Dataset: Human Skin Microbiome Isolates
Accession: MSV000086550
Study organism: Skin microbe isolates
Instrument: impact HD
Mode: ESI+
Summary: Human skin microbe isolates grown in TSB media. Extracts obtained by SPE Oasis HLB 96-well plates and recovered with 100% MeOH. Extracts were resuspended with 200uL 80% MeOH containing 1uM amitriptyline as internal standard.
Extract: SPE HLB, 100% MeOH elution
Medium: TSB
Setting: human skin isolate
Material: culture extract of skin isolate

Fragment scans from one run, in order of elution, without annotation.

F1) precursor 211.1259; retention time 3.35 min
70.030 0.473, 72.009 0.119, 86.064 0.193, 98.029 0.576, 114.064 0.332, 122.994 0.072, 127.059 0.066, 138.103 0.689
140.117 0.075, 153.040 0.091, 154.050 1.000, 155.055 0.117, 155.131 0.093, 166.100 0.094, 167.038 0.099, 183.128 0.478
185.049 0.068, 211.126 0.639

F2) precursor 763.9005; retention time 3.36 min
147.052 0.130, 217.117 0.050, 227.087 0.056, 244.114 1.000, 245.117 0.180, 263.126 0.048, 337.214 0.088, 360.184 0.049
365.211 0.098, 609.340 0.049, 656.324 0.130, 657.330 0.051

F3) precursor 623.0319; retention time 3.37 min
269.924 0.048, 287.934 0.048, 289.931 0.066, 331.943 0.118, 351.951 0.077, 373.955 0.045, 393.963 0.223, 395.960 0.049
413.970 0.142, 415.967 0.152, 455.982 0.181, 457.978 0.059, 475.990 0.233, 477.985 0.388, 540.003 1.000, 541.006 0.098
558.015 0.320, 623.031 0.933

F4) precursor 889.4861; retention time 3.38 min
217.116 0.096, 229.138 0.277, 245.113 0.109, 263.125 0.088, 286.164 0.116, 360.183 0.084, 383.221 1.000, 384.224 0.223
399.196 0.065, 530.294 0.051, 627.350 0.366, 628.353 0.148, 889.485 0.225

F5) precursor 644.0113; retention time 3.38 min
70.030 0.190, 116.043 0.277, 147.051 0.203, 183.128 0.305, 211.125 0.500, 226.102 0.192, 227.086 0.271, 229.138 0.617
230.097 0.224, 244.114 1.000, 245.113 0.260, 291.206 0.265, 319.202 0.636, 321.145 0.215, 326.196 0.383, 344.173 0.243
583.322 0.196, 644.010 0.375

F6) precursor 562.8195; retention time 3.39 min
70.030 0.241, 120.053 0.208, 171.128 0.810, 199.089 0.606, 199.125 0.281, 217.116 0.227, 227.086 0.816, 229.102 0.301
245.113 0.367, 326.161 0.232, 342.172 0.547, 344.173 1.000, 427.266 0.269, 455.261 0.749, 456.264 0.238, 472.288 0.401
486.268 0.201, 555.328 0.244

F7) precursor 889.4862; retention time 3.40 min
217.116 0.094, 229.138 0.282, 235.128 0.041, 245.113 0.101, 263.125 0.092, 286.164 0.117, 360.184 0.078, 383.222 1.000
384.225 0.216, 399.196 0.057, 530.295 0.051, 627.350 0.362, 628.353 0.139, 889.486 0.214

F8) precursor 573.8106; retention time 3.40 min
70.030 0.127, 72.046 0.067, 171.128 0.415, 172.131 0.052, 199.125 0.159, 215.121 0.056, 217.116 0.061, 245.113 0.043
344.172 0.052, 425.204 0.080, 425.706 0.044, 426.212 0.282, 426.713 0.161, 427.214 0.044, 474.739 1.000, 475.241 0.620
475.742 0.179

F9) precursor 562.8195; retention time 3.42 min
70.030 0.264, 120.053 0.223, 171.128 0.842, 199.089 0.592, 199.125 0.311, 217.116 0.260, 227.086 0.827, 229.102 0.296
245.112 0.375, 326.161 0.237, 342.172 0.592, 344.172 1.000, 358.204 0.201, 427.265 0.279, 455.261 0.704, 456.264 0.244
472.288 0.406, 555.328 0.219

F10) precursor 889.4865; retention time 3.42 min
217.116 0.101, 229.138 0.296, 245.113 0.106, 263.125 0.099, 286.164 0.121, 360.183 0.075, 383.222 1.000, 384.224 0.215
399.196 0.056, 530.295 0.053, 627.350 0.338, 628.353 0.136, 889.486 0.181

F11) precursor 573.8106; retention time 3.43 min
70.030 0.168, 72.046 0.069, 116.043 0.083, 171.127 0.462, 183.128 0.085, 199.125 0.231, 211.126 0.069, 217.115 0.125
227.087 0.070, 229.138 0.269, 230.098 0.102, 425.204 0.101, 425.702 0.080, 426.212 0.322, 426.714 0.180, 474.739 1.000
475.241 0.714, 475.742 0.258

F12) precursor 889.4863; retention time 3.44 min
155.058 0.044, 217.116 0.120, 229.138 0.359, 230.142 0.045, 235.129 0.051, 245.114 0.122, 263.125 0.113, 286.164 0.144
360.183 0.079, 383.221 1.000, 384.225 0.231, 399.196 0.059, 530.294 0.052, 627.350 0.300, 628.353 0.112, 889.486 0.158

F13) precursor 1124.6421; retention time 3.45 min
342.173 0.119, 344.174 0.146, 454.222 0.051, 455.261 0.129, 472.235 0.088, 486.265 0.050, 555.328 0.058, 583.323 0.412
584.322 0.134, 653.401 0.102, 682.394 0.064, 781.466 0.462, 782.464 0.201, 783.470 0.057, 926.503 1.000, 927.502 0.496
928.504 0.192, 1124.641 0.444

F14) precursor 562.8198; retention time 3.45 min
70.030 0.335, 120.053 0.256, 171.128 0.916, 199.089 0.589, 199.125 0.382, 217.115 0.257, 227.086 0.980, 229.103 0.345
229.138 0.309, 244.114 0.369, 245.112 0.435, 342.172 0.548, 344.173 1.000, 345.176 0.236, 358.204 0.216, 427.265 0.248
455.261 0.647, 472.288 0.348

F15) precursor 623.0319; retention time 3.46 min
169.111 0.064, 197.109 0.065, 229.138 0.148, 289.931 0.069, 329.950 0.048, 331.944 0.102, 351.952 0.083, 393.964 0.234
413.971 0.131, 415.967 0.121, 455.983 0.203, 457.979 0.066, 475.991 0.216, 477.986 0.391, 540.004 0.994, 541.008 0.111
558.015 0.311, 623.032 1.000

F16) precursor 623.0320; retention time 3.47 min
169.112 0.056, 212.085 0.055, 229.138 0.150, 289.931 0.074, 290.914 0.055, 331.944 0.128, 351.952 0.101, 393.964 0.250
413.971 0.140, 415.967 0.134, 455.982 0.202, 457.981 0.065, 475.991 0.242, 477.985 0.385, 540.004 1.000, 541.007 0.104
558.016 0.347, 623.032 0.920

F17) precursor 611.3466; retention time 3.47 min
70.029 0.109, 116.042 0.081, 120.052 0.082, 148.036 0.080, 169.111 0.107, 197.109 0.154, 201.104 0.134, 211.126 0.069
229.139 0.136, 245.098 1.000, 246.101 0.174, 296.185 0.226, 342.172 0.135, 395.258 0.117, 427.265 0.080, 455.260 0.115
583.323 0.240, 584.323 0.114

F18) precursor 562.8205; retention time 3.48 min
70.030 0.306, 120.053 0.214, 136.049 0.397, 171.127 0.637, 183.129 0.197, 199.089 0.534, 199.123 0.328, 217.118 0.261
227.086 0.674, 229.101 0.312, 229.139 0.414, 230.097 0.444, 245.112 0.336, 342.174 0.312, 344.173 1.000, 455.258 0.562
472.286 0.276, 486.267 0.221

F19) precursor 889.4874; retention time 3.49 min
70.031 0.066, 183.129 0.070, 217.115 0.095, 229.138 0.399, 230.099 0.074, 230.143 0.064, 244.114 0.193, 245.110 0.128
263.125 0.116, 286.164 0.168, 360.180 0.120, 383.222 1.000, 384.226 0.223, 399.196 0.074, 530.297 0.081, 627.349 0.392
628.351 0.169, 889.488 0.183

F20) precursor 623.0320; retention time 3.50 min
229.136 0.046, 289.932 0.072, 290.916 0.046, 329.948 0.045, 331.944 0.128, 351.951 0.096, 353.947 0.049, 393.963 0.243
413.971 0.156, 415.967 0.151, 455.983 0.200, 457.979 0.061, 475.990 0.237, 477.986 0.398, 540.004 1.000, 541.006 0.104
558.016 0.328, 623.032 0.916

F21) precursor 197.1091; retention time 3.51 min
70.030 0.310, 72.048 0.094, 98.030 0.504, 98.944 0.097, 100.045 0.172, 109.061 0.065, 112.002 0.091, 124.085 0.529
124.992 0.081, 136.992 0.082, 137.046 0.086, 141.115 0.159, 149.084 0.065, 153.046 0.158, 154.051 1.000, 155.050 0.064
169.112 0.296, 197.111 0.547

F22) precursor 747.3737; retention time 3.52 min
70.030 0.109, 86.064 0.074, 116.042 0.097, 136.050 0.044, 211.126 0.053, 233.113 1.000, 234.116 0.168, 261.109 0.458
262.112 0.070, 279.123 0.105, 372.183 0.091, 376.179 0.259, 377.183 0.057, 469.241 0.127, 470.243 0.047, 604.314 0.051

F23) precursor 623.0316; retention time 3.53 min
289.930 0.063, 291.925 0.043, 329.947 0.043, 331.944 0.098, 351.952 0.089, 373.958 0.044, 393.964 0.208, 395.960 0.048
413.971 0.143, 415.967 0.139, 455.983 0.188, 457.980 0.060, 475.990 0.212, 477.986 0.371, 540.004 1.000, 541.005 0.097
558.015 0.293, 623.031 0.938

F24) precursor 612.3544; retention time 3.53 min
70.030 0.233, 171.127 0.557, 199.089 0.363, 199.125 0.962, 227.087 0.550, 229.102 0.182, 229.138 0.207, 230.098 0.183
245.102 0.392, 298.200 0.198, 342.173 0.278, 344.173 1.000, 345.178 0.178, 455.263 0.282, 472.289 0.172, 555.329 0.189
583.323 0.641, 584.326 0.286

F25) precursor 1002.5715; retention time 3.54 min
213.143 0.061, 217.117 0.067, 229.139 0.256, 245.113 0.086, 286.163 0.082, 383.222 1.000, 384.224 0.190, 399.195 0.063
408.186 0.063, 473.274 0.074, 530.295 0.060, 620.341 0.076, 627.350 0.425, 628.354 0.172, 629.353 0.060, 790.415 0.144
791.417 0.063, 1002.570 0.262

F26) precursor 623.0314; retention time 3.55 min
269.924 0.052, 289.931 0.076, 290.914 0.049, 331.945 0.126, 333.939 0.055, 351.951 0.102, 353.946 0.054, 393.964 0.255
413.971 0.149, 415.966 0.153, 455.983 0.186, 457.980 0.067, 475.990 0.230, 477.985 0.353, 540.004 1.000, 541.007 0.096
558.016 0.329, 623.031 0.873

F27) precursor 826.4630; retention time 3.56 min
199.089 0.187, 211.128 0.194, 215.122 0.251, 227.085 0.506, 229.139 0.184, 230.097 0.306, 244.114 0.804, 245.102 0.181
326.198 0.245, 331.148 0.158, 344.174 1.000, 345.173 0.187, 395.262 0.153, 583.323 0.562, 626.351 0.261, 707.412 0.300
708.403 0.179, 725.421 0.440

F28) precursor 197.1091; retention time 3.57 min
70.030 0.342, 72.045 0.142, 98.029 0.380, 100.047 0.042, 111.999 0.076, 124.085 0.520, 124.991 0.087, 127.061 0.048
141.112 0.159, 149.084 0.050, 150.946 0.055, 152.084 0.051, 153.042 0.242, 154.051 1.000, 155.053 0.081, 169.111 0.290
195.093 0.086, 197.110 0.314

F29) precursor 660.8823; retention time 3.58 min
70.029 0.098, 169.112 0.154, 197.109 0.322, 199.089 0.298, 227.086 0.588, 229.101 0.188, 245.102 0.098, 247.114 0.127
295.175 0.099, 296.185 0.359, 297.187 0.093, 342.173 0.203, 344.172 1.000, 345.176 0.217, 395.257 0.173, 455.260 0.142
583.324 0.359, 584.327 0.148

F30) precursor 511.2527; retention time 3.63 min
70.030 0.044, 130.039 0.160, 227.101 1.000, 228.105 0.194, 229.138 0.086, 255.098 0.902, 256.101 0.167, 283.095 0.181

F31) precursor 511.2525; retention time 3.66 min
70.029 0.073, 130.039 0.127, 227.101 1.000, 228.104 0.211, 229.138 0.079, 255.098 0.738, 256.101 0.144, 268.059 0.048
283.095 0.150, 284.098 0.045

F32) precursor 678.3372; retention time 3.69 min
70.030 0.052, 116.043 0.087, 183.129 0.504, 184.131 0.067, 211.126 0.429, 212.130 0.077, 229.139 0.092, 258.048 0.176
325.131 1.000, 326.134 0.210, 326.197 0.213, 327.198 0.061, 353.127 0.473, 354.129 0.126, 450.184 0.079, 563.272 0.054

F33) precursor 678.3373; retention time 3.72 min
70.029 0.042, 116.042 0.131, 183.129 0.566, 184.131 0.059, 211.126 0.517, 212.130 0.057, 229.137 0.093, 258.047 0.197
325.131 1.000, 326.133 0.200, 326.197 0.208, 327.199 0.062, 353.127 0.533, 354.129 0.105, 450.184 0.090, 451.186 0.043
563.270 0.044

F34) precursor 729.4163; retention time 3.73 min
195.093 0.149, 199.089 0.279, 200.122 0.415, 227.087 0.432, 228.116 0.151, 229.102 0.188, 229.136 0.170, 245.114 0.144
342.169 0.232, 344.172 1.000, 345.176 0.158, 377.009 0.171, 455.261 0.216, 472.285 0.132, 583.323 0.640, 584.326 0.238
622.027 0.225, 638.351 0.287

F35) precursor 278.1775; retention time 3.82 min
91.022 0.478, 105.040 0.539, 115.026 0.122, 117.042 0.620, 129.043 0.231, 155.062 0.390, 178.057 0.281, 179.064 0.346
191.066 1.000, 192.072 0.248, 193.081 0.153, 203.067 0.286, 204.074 0.321, 205.083 0.536, 217.084 0.107, 218.092 0.681
233.116 0.762, 278.177 0.368

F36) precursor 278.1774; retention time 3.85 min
91.022 0.499, 105.040 0.558, 115.026 0.130, 117.042 0.680, 129.043 0.198, 155.062 0.460, 178.057 0.313, 179.064 0.340
191.066 1.000, 192.072 0.231, 193.081 0.157, 203.067 0.313, 204.074 0.345, 205.082 0.550, 217.083 0.134, 218.091 0.681
233.117 0.688, 278.177 0.304

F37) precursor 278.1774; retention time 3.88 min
91.022 0.394, 105.040 0.359, 117.042 0.549, 129.043 0.245, 155.062 0.261, 178.057 0.213, 179.064 0.353, 191.065 1.000
192.071 0.213, 193.081 0.135, 203.067 0.207, 204.074 0.288, 205.082 0.442, 217.084 0.138, 218.091 0.565, 219.096 0.110
233.116 0.597, 278.178 0.323

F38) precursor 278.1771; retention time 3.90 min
91.022 0.460, 105.040 0.625, 115.026 0.278, 117.042 0.708, 129.043 0.294, 155.063 0.333, 178.057 0.269, 179.065 0.449
190.058 0.124, 191.066 1.000, 192.071 0.404, 203.066 0.596, 204.074 0.300, 205.082 0.490, 217.081 0.188, 218.091 0.681
233.115 0.734, 278.176 0.307

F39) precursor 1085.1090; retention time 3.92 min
211.121 0.075, 227.085 0.165, 229.138 0.085, 308.184 0.090, 344.171 1.000, 345.177 0.159, 360.181 0.085, 409.237 0.076
583.323 0.203, 584.329 0.110, 638.351 0.227, 639.354 0.072, 849.468 0.072, 926.495 0.378, 927.504 0.112, 933.554 0.074
1032.615 0.217, 1033.620 0.115

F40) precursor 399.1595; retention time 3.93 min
167.039 0.129, 185.051 0.328, 195.037 0.046, 213.048 0.205, 248.103 0.153, 266.115 1.000, 267.118 0.218

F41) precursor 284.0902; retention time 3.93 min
130.977 0.132, 140.024 0.048, 148.988 0.176, 167.038 0.796, 168.041 0.121, 185.051 1.000, 186.053 0.121, 191.003 0.068
195.035 0.126, 213.047 0.224, 238.082 0.278

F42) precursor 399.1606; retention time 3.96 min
130.974 0.044, 148.992 0.064, 167.038 0.177, 185.051 0.422, 186.054 0.059, 195.034 0.101, 213.048 0.255, 248.104 0.150
266.115 1.000, 267.118 0.243, 294.114 0.050, 325.131 0.075

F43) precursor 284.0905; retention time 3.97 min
112.964 0.046, 130.974 0.268, 148.988 0.238, 151.996 0.045, 167.000 0.123, 167.039 0.911, 168.043 0.058, 185.050 1.000
186.055 0.086, 191.003 0.123, 195.036 0.058, 209.014 0.075, 213.048 0.173, 238.082 0.315, 265.069 0.046

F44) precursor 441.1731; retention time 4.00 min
70.029 0.043, 120.053 0.045, 148.989 0.055, 167.038 0.066, 185.050 0.200, 186.052 0.056, 195.036 0.101, 211.124 0.045
213.047 0.222, 248.104 0.152, 249.107 0.040, 266.114 1.000, 267.117 0.250, 280.131 0.262, 294.112 0.042, 296.090 0.195
297.089 0.060

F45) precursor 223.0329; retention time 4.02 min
73.012 0.091, 98.946 0.137, 130.975 0.385, 148.989 0.226, 190.981 0.610, 207.015 0.787, 208.014 0.134, 208.994 1.000
209.993 0.089

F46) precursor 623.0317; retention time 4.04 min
269.924 0.046, 289.931 0.071, 291.927 0.048, 331.944 0.134, 351.952 0.086, 353.946 0.052, 373.958 0.050, 393.964 0.221
413.970 0.155, 415.966 0.139, 455.983 0.200, 457.978 0.064, 475.989 0.212, 477.986 0.376, 540.004 1.000, 541.006 0.097
558.014 0.330, 623.032 0.938

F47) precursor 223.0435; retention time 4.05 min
73.012 0.059, 120.888 0.041, 130.975 0.129, 148.989 0.111, 151.001 0.045, 169.013 0.085, 190.981 0.635, 191.983 0.113
192.976 0.052, 198.973 0.048, 207.014 0.773, 208.014 0.064, 208.994 1.000, 209.994 0.143, 210.990 0.126

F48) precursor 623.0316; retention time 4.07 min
269.924 0.049, 289.931 0.070, 290.916 0.046, 329.948 0.051, 331.945 0.116, 351.951 0.089, 373.957 0.050, 393.965 0.237
413.971 0.149, 415.967 0.152, 455.982 0.208, 457.978 0.063, 475.990 0.245, 477.986 0.403, 540.004 1.000, 541.007 0.095
558.015 0.322, 623.032 0.897

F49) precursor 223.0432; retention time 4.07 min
123.053 0.043, 130.975 0.100, 148.990 0.143, 150.999 0.133, 167.001 0.047, 169.012 0.061, 180.959 0.060, 182.978 0.044
189.005 0.060, 190.982 0.681, 191.984 0.117, 207.014 0.842, 208.013 0.104, 208.994 1.000, 209.997 0.127, 210.991 0.088

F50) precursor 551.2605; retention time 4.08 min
147.053 0.053, 185.051 0.050, 213.048 0.068, 244.113 0.123, 280.132 1.000, 281.135 0.199, 308.129 0.294, 309.131 0.085

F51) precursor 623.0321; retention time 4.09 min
289.931 0.082, 290.915 0.049, 331.945 0.136, 351.952 0.087, 353.947 0.047, 393.964 0.250, 395.959 0.052, 413.971 0.154
415.966 0.125, 455.983 0.218, 457.978 0.063, 475.989 0.238, 477.985 0.391, 478.984 0.046, 540.004 1.000, 541.007 0.104
558.016 0.320, 623.032 0.890

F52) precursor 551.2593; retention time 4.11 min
130.976 0.099, 169.112 0.054, 185.051 0.106, 213.051 0.101, 223.034 0.067, 244.111 0.097, 245.112 0.048, 280.131 1.000
281.133 0.275, 282.135 0.043, 292.097 0.044, 308.127 0.420, 309.130 0.163, 370.874 0.051, 388.887 0.058

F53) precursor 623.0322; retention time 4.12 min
125.965 0.047, 289.931 0.071, 290.915 0.055, 331.944 0.136, 351.951 0.092, 353.946 0.063, 373.958 0.053, 393.964 0.255
413.970 0.153, 415.966 0.138, 455.982 0.198, 457.979 0.080, 475.989 0.220, 477.986 0.399, 540.004 1.000, 541.007 0.081
558.016 0.343, 623.031 0.962

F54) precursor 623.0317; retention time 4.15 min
289.931 0.070, 290.916 0.049, 291.927 0.046, 331.944 0.137, 351.951 0.089, 353.946 0.051, 373.957 0.044, 393.963 0.222
413.970 0.128, 415.966 0.128, 455.982 0.190, 457.978 0.059, 475.989 0.240, 477.985 0.403, 540.004 1.000, 541.008 0.092
558.014 0.354, 623.032 0.926

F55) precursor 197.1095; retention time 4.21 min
70.030 0.312, 72.046 0.118, 98.030 0.549, 100.045 0.063, 109.059 0.052, 111.997 0.089, 124.085 0.515, 126.053 0.083
130.975 0.106, 132.932 0.047, 137.045 0.096, 141.115 0.111, 150.946 0.057, 153.041 0.164, 154.050 1.000, 155.056 0.048
169.112 0.223, 197.109 0.370

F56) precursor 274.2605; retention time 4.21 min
70.030 0.024, 88.043 0.076, 102.062 0.044, 106.056 0.106, 130.977 0.015, 148.985 0.025, 167.002 0.011, 191.067 0.015
212.223 0.017, 230.229 0.028, 233.114 0.019, 256.250 0.150, 257.251 0.025, 274.261 1.000

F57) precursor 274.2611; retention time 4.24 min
70.030 0.024, 88.044 0.089, 102.064 0.031, 106.057 0.070, 117.041 0.013, 130.974 0.054, 148.990 0.018, 156.063 0.015
230.232 0.047, 256.250 0.248, 257.256 0.038, 274.261 1.000

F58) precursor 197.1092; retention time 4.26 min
70.029 0.460, 72.046 0.098, 98.029 0.604, 100.045 0.120, 109.045 0.054, 111.999 0.152, 116.960 0.079, 124.084 0.573
126.050 0.053, 137.046 0.132, 141.115 0.180, 153.043 0.134, 154.051 1.000, 155.055 0.124, 169.110 0.350, 180.085 0.051
195.094 0.089, 197.109 0.518

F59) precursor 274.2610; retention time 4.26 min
88.044 0.100, 105.040 0.069, 130.975 0.115, 148.989 0.072, 152.979 0.053, 167.002 0.058, 179.062 0.066, 191.065 0.109
230.231 0.064, 233.117 0.057, 256.248 0.259, 257.256 0.057, 274.260 1.000

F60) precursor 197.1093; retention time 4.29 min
70.030 0.565, 72.047 0.135, 92.989 0.117, 98.030 0.440, 100.046 0.050, 110.033 0.054, 111.999 0.075, 124.084 0.565
130.973 0.080, 137.045 0.058, 141.112 0.137, 152.083 0.065, 153.043 0.147, 154.050 1.000, 155.059 0.094, 169.110 0.345
180.082 0.058, 197.109 0.374
